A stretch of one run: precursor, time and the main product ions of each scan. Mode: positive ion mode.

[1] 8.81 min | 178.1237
Large: 178.1250 | Medium: 119.0493	118.0895	116.9258 | Small: 175.1286	155.9742	153.9366	150.0635	112.9123

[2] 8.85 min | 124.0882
Large: 124.0875 | Medium: 83.0647 | Small: 113.9588	78.0361	74.9354

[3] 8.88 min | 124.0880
Large: 124.0888 | Medium: 102.9467 | Small: 116.9734	115.9641	96.0449	92.9494	84.9592

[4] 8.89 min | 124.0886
Large: 124.0876 | Medium: 117.9534 | Small: 115.9665	83.0624	80.0490

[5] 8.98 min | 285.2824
Large: 285.2797 | Medium: 283.2089	279.9201	262.8910	261.8938	245.1454	243.8937	243.1478	240.8782	228.8962	222.8744	183.1378	163.1492	159.1337	159.0969	158.0357	153.1233	131.1059	117.0924	116.9720	89.0622 | Small: 168.1380

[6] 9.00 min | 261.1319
Large: 261.1292 | Medium: 236.8935	189.0867	128.9659 | Small: 244.1196	239.2136	202.9841	146.0935

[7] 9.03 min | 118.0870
Large: 118.0883 | Small: 94.9462	89.9049	75.9538

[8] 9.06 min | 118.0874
Large: 118.0872 | Medium: 94.9421

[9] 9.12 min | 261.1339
Large: 261.1310 | Medium: 258.8231	254.9040	145.0438	137.9711	130.0487	89.0725	80.9502

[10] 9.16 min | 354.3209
Large: 354.3163	331.3023 | Medium: 352.1621	349.3134	315.2887	313.2976	292.9777	265.9919	265.2222	260.0981	231.2123	230.1395	215.0907	181.0938	147.0807	145.1067	131.0931	121.0212	101.0447	99.0637	85.0463	77.0075

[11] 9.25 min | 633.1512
Large: 633.1498 | Medium: 447.1229	373.0984	356.0634	299.0654	223.0647 | Small: 576.5022	563.5038	446.1268	431.0928	419.1590	390.1071	374.0974	371.1007	358.0760	357.0659	287.0061	285.0432	266.9991	225.0704	155.9815	123.0436

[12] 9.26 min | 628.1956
Large: 371.0978	359.0264	355.0718	299.0621	297.0946	285.0161	225.0464	223.0640 | Medium: 625.3548	519.1392	445.1257	373.1007	372.1074	357.0863	345.2993	286.0172	281.0488	224.0669	209.0835	199.9574	133.0884	132.9910

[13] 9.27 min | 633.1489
Large: 633.1530 | Medium: 631.4372	373.1097	357.0719	287.0072	285.0099	162.9105 | Small: 608.9772	584.8047	568.4330	536.6067	481.4985	449.0641	447.1214	445.1199	389.0037	374.0991	371.0991	310.3188	271.1548	203.0683	82.9607

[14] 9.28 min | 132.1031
Large: 132.1061	112.0177	111.0227	86.0992 | Medium: 121.0278	113.9668	100.0153	98.0114	97.0158	88.0064

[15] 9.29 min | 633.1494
Large: 633.1470 | Medium: 564.5896	549.9017	535.6877	496.9698	484.1426	446.1219	358.0553	354.9687	340.1622	305.0191	238.1555	237.1249	225.0658	223.0681	213.0934	203.0912	203.0577	184.8883	145.0490	135.0053	133.0881

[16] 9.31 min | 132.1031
Large: 132.1025	86.0975 | Medium: 111.0212	92.9533

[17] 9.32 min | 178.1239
Large: 178.1240 | Medium: 160.1268	150.9130	143.9726	137.0944	136.1186	119.0411	111.9465 | Small: 153.9391

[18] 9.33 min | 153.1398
Large: 153.1399 | Medium: 135.9327	124.0851

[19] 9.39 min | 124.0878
Large: 124.0887 | Small: 115.9716	107.0604	84.0445	83.0620

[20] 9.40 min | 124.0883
Large: 124.0874 | Medium: 116.9739 | Small: 115.9686	106.0725	82.9440	80.0495

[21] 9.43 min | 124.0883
Large: 124.0885 | Medium: 116.9766 | Small: 119.9633	115.9662	97.0740

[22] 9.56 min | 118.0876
Large: 118.0873 | Small: 100.1097	94.9447

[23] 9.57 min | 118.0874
Large: 118.0877 | Medium: 76.9340 | Small: 91.0526

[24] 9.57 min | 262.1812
Large: 235.8958	221.1551	202.1891	184.8963	147.0802	133.0582

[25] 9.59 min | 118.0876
Large: 118.0880 | Medium: 94.9454 | Small: 94.9300

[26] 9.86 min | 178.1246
Large: 178.1239 | Medium: 161.1007	135.9273	112.0507 | Small: 153.9383

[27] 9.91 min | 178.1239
Large: 178.1252 | Medium: 119.0499 | Small: 155.9326	153.9375	135.9257

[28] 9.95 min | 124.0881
Large: 124.0883 | Small: 97.9528	83.0598

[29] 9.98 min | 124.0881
Large: 124.0876 | Small: 116.9715	79.0574

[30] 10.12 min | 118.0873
Large: 118.0876 | Medium: 76.9333

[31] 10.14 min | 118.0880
Large: 118.0881 | Medium: 76.9348 | Small: 103.9551	94.9428

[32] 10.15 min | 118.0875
Large: 118.0865 | Medium: 94.9449 | Small: 76.9338

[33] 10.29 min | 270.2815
Large: 226.2511	208.9117	190.7766	161.1384	152.0593	137.0581 | Medium: 267.8290

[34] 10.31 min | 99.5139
Large: 99.5131	98.0055	97.0035	88.0025

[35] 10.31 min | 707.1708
Large: 707.1696 | Medium: 446.1122	373.1005	301.0663	223.0640 | Small: 447.1100	431.0879	430.0806	405.7199	371.1018	361.0244	360.0384	359.0320	358.0624	356.0927	355.0681	299.0807	297.0893	287.0128	226.0455	203.0537	168.0411

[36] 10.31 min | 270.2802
Large: 270.2816 | Medium: 254.2175	153.1418	151.0755	114.9574 | Small: 86.1034	85.1001

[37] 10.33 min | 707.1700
Large: 707.1720 | Medium: 373.1013	299.0676 | Small: 704.2032	448.1170	447.1203	446.1187	445.1201	431.1264	430.1005	375.1239	374.1026	372.1177	361.0157	358.0635	357.0696	355.0684	301.0614	282.0504	268.9994	265.0309	225.0427

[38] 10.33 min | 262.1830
Large: 262.1842 | Medium: 233.0861	227.1240	217.1654 | Small: 217.8873	189.0876	165.0898

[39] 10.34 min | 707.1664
Large: 707.1672 | Medium: 429.0888	373.0924	372.1016	223.0680 | Small: 447.1201	446.7170	446.1318	432.0754	391.8354	374.0851	359.0321	357.0750	356.0758	355.0414	330.0340	299.0806	298.0910	266.9994	227.0419	149.1859	148.0491

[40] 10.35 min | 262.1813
Large: 262.1824 | Medium: 232.8635	176.1188	120.0585	80.9485 | Small: 203.1359

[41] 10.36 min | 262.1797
Large: 242.8892	242.0018	221.9588	217.8817	215.9326	203.0662	189.0882	184.8908	182.8966	177.9945

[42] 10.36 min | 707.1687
Large: 707.1690 | Medium: 705.4538	692.3827	447.1144	225.0581	184.8973	87.0443	80.9498 | Small: 620.5807	533.5255	373.0889	371.1041	356.0581	307.1059	299.0582	285.8387	285.0207	224.0729	221.0802	215.1622	167.0597	121.0280

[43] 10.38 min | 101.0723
Large: 101.0742 | Medium: 98.0126	89.0019

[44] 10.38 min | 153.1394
Large: 153.1395 | Medium: 153.0950 | Small: 152.1294

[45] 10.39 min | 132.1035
Large: 132.1048	86.0977 | Medium: 121.9678	120.0282	118.9717	111.0200	109.0178	97.0152	74.9446

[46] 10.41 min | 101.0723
Large: 101.0725 | Small: 99.0066	98.0086

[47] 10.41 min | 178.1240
Large: 178.1243 | Medium: 153.9371	137.1056	119.0519 | Small: 156.9133	135.9262	79.0410

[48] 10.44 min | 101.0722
Large: 101.0726 | Medium: 98.0094	87.9945

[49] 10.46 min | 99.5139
Large: 99.5142	97.0098	88.0092

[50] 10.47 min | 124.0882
Large: 124.0886 | Small: 115.9660	105.0451	79.0564

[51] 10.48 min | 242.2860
Large: 242.2862 | Medium: 136.0940 | Small: 238.1538	228.8932	226.1794	145.0459	114.9849	85.1031

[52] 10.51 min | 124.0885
Large: 124.0894 | Small: 115.9665	83.0625

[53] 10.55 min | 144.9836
Large: 144.9850	121.9677 | Medium: 131.9654 | Small: 132.9643	129.9744	122.9689	117.9604	104.0438	85.0384

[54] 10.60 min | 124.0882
Large: 124.0879 | Small: 115.9681	98.0602	80.0501

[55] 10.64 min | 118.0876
Large: 118.0864 | Small: 94.9421

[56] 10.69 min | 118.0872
Large: 118.0878 | Small: 94.9479

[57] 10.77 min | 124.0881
Large: 124.0879 | Small: 116.9727

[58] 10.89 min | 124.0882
Large: 124.0880 | Small: 83.0634	83.0214

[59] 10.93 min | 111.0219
Large: 106.0154	97.0113 | Medium: 109.0223	100.0145	98.0058	88.0050 | Small: 108.9630	102.9584	102.8545	89.0028	78.9993

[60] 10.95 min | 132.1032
Large: 132.1049	86.0963 | Medium: 120.0295	111.0216	106.0176	89.0360	88.0054	78.9056 | Small: 121.9643	119.0167	117.9615	115.9660	114.9819	113.9218	109.9305

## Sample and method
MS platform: maXis
Preparation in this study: Tissue and fecal extracts in solvent, with extraction solvent blanks, pooled QC and dilution series; LC-MS on a maXis QTOF.
This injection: run type: pooled QC
Title: CalTech murine model autism study
Repository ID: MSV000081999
